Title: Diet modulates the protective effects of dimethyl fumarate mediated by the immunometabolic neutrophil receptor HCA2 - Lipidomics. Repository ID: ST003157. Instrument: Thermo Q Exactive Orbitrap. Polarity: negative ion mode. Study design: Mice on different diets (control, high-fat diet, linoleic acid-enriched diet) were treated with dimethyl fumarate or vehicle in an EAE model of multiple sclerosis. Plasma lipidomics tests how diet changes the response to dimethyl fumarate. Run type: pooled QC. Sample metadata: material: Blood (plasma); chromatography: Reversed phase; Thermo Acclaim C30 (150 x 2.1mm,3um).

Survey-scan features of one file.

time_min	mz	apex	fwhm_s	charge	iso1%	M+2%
20.64	696.398	4.7e4	22	-	-	-
20.64	1189.911	4.6e4	27	1	67	34
20.64	398.951	4.2e4	98	-	-	-
20.64	535.930	3.8e4	102	-	-	-
20.64	456.910	3.1e4	59	-	-	-
20.69	1095.908	1.1e5	22	1	71	-
20.69	966.853	6.6e4	8	1	75	30
20.69	1163.895	3.5e4	30	1	58	-
20.78	293.176	1.5e5	120	1	21	-
20.78	429.151	9.3e4	78	1	23	-
20.78	1053.887	8.5e4	14	1	72	-
20.78	1665.956	7.5e4	11	1	39	-
20.78	1004.868	3.7e4	19	-	-	-
20.78	393.172	3.4e4	98	-	-	-
20.78	1865.940	3.4e4	19	-	-	-
20.78	1566.966	3.2e4	16	-	-	-
20.82	378.154	1.3e5	67	1	40	-
20.82	930.851	1.0e5	16	1	60	-
20.82	565.127	1.0e5	98	1	25	-
20.82	497.139	1.0e5	91	1	27	-
20.82	330.964	3.2e4	106	-	-	-
20.82	265.148	3.0e4	218	-	-	-
20.87	980.868	2.6e5	14	1	68	23
20.87	339.200	1.2e5	277	-	-	-
20.87	616.930	9.0e4	100	1	14	-
20.87	512.879	8.3e4	94	-	-	-
20.87	442.895	7.0e4	77	-	-	-
20.87	904.836	6.4e4	16	1	59	-
20.87	500.853	4.5e4	16	-	-	-
20.87	570.838	4.4e4	16	-	-	-
20.87	306.919	3.3e4	96	-	-	-
20.87	502.850	3.1e4	83	-	-	-
20.91	646.858	3.1e5	14	-	-	-
20.91	860.849	3.0e5	11	1	16	-
20.91	714.845	2.5e5	16	1	12	33
20.91	806.877	2.4e5	16	1	15	-
20.91	782.833	1.9e5	11	1	16	36
20.91	874.865	1.9e5	14	-	-	-
20.91	850.821	1.6e5	11	-	-	-
20.91	918.809	1.3e5	11	-	-	-
